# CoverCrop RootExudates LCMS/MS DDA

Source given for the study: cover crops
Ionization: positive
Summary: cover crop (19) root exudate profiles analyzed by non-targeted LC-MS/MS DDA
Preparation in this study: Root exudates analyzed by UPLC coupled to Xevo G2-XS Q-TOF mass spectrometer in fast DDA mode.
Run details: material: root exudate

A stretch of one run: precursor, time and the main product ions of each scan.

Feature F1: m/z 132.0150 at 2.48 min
       mz     Abund
===================
  77.0385       100
  77.0458        35
 104.0505        17
  75.0205         6
 102.0339         6
  51.0236         5
  75.0269         4
  92.0512         3
  74.0157         3
  91.0566         3
  81.0298         2
 117.0581         2
  64.0201         2
  91.0435         2

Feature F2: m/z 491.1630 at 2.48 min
       mz     Abund
===================
 132.0445       100
 145.0511        37
 132.0519        26
  85.0304        17
  97.0272        15
 145.0581        12
 133.0468         9
 491.1633         9
 329.0114         9
 127.0419         8
 215.1543         8
 249.1133         8
 163.0247         7
 330.0461         7

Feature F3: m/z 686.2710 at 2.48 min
       mz     Abund
===================
 668.2840       100
 686.2750        32
 669.3050        31
 574.3854        14
 232.1563        13
 214.1444        10
 446.9588         9
 560.2861         8
 643.3088         7
 491.0205         7
 518.0470         6
 611.2276         6
 206.0748         6
 564.2022         6

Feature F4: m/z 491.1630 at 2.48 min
       mz     Abund
===================
 132.0463       100
 145.0512        31
 127.0449        22
  85.0304        18
 163.0656        11
 163.0587        10
 372.1970         8
 114.0550         6
 127.0377         6
 335.1490         6
  85.0252         6
 355.0742         6
 290.9518         6
 260.0316         6

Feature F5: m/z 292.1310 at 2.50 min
       mz     Abund
===================
 146.0637       100
 210.0833        96
 234.1335        86
 192.0795        67
 139.0606        64
 142.0966        57
 210.0711        53
 247.0440        49
 165.9718        48
 165.9655        48
 274.1426        46
 229.0866        44
 208.9957        42
 192.0686        40

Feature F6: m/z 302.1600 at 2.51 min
       mz     Abund
===================
 102.0909       100
 123.1170        39
 128.0679        20
 274.1073        17
 153.0607        15
 129.0900        14
 114.0882        12
 285.0405        11
 245.1531        11
 226.0994        11
  84.0827        10
  84.0874        10
 197.1319        10
 203.1113         9

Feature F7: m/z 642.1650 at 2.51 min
       mz     Abund
===================
 132.0456       100
 410.0759        64
 350.0553        20
 123.0474        16
 412.0799        11
 219.0166         9
 470.0997         9
 191.0459         7
 336.1162         7
 123.0408         6
 635.2814         6
 411.0688         4
 576.1131         4
 535.4402         4

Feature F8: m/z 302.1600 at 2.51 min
       mz     Abund
===================
 102.0903       100
 102.0963        34
 128.0688        25
 123.1166        25
 172.8719        15
 148.1195        14
 128.0775        12
 121.0944        11
  95.0832        11
 126.0966        10
 200.0731        10
 174.0536        10
 123.1109         9
  70.0447         9

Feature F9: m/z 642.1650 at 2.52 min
       mz     Abund
===================
 132.0459       100
 410.0744        68
 123.0472        26
 411.0799        24
 350.0600        10
 279.0386         6
 412.0776         6
 219.0094         6
 290.0405         5
 160.0009         5
 261.0271         5
 411.1072         4
 301.1111         4
 331.0884         4

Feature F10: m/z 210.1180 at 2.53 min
       mz     Abund
===================
 128.0727       100
  82.0658        72
  86.9758        14
  81.0711         9
 135.0773         9
  83.0877         8
 181.9901         8
  83.0731         8
  92.0577         8
 154.0685         8
  91.0518         7
 129.0780         7
 135.0896         7
  96.0809         6

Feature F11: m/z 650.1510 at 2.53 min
       mz     Abund
===================
 123.0418       100
 132.0412        95
 426.0457        85
 132.0503        54
 313.0021        38
 366.0282        26
 368.0396        25
 415.0576        19
 277.0043        18
 499.1209        14
 615.1850        14
  95.0511        13
 426.0721        12
 339.0251        12

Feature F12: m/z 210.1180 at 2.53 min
       mz     Abund
===================
 128.0682       100
  82.0651        71
 128.0801        37
  82.0719        35
 133.0369        16
 151.0236        15
  67.0431        11
 192.0694         9
 164.1088         8
 108.0464         6
 136.0778         6
 129.0784         5
 151.0499         5
 128.0078         5
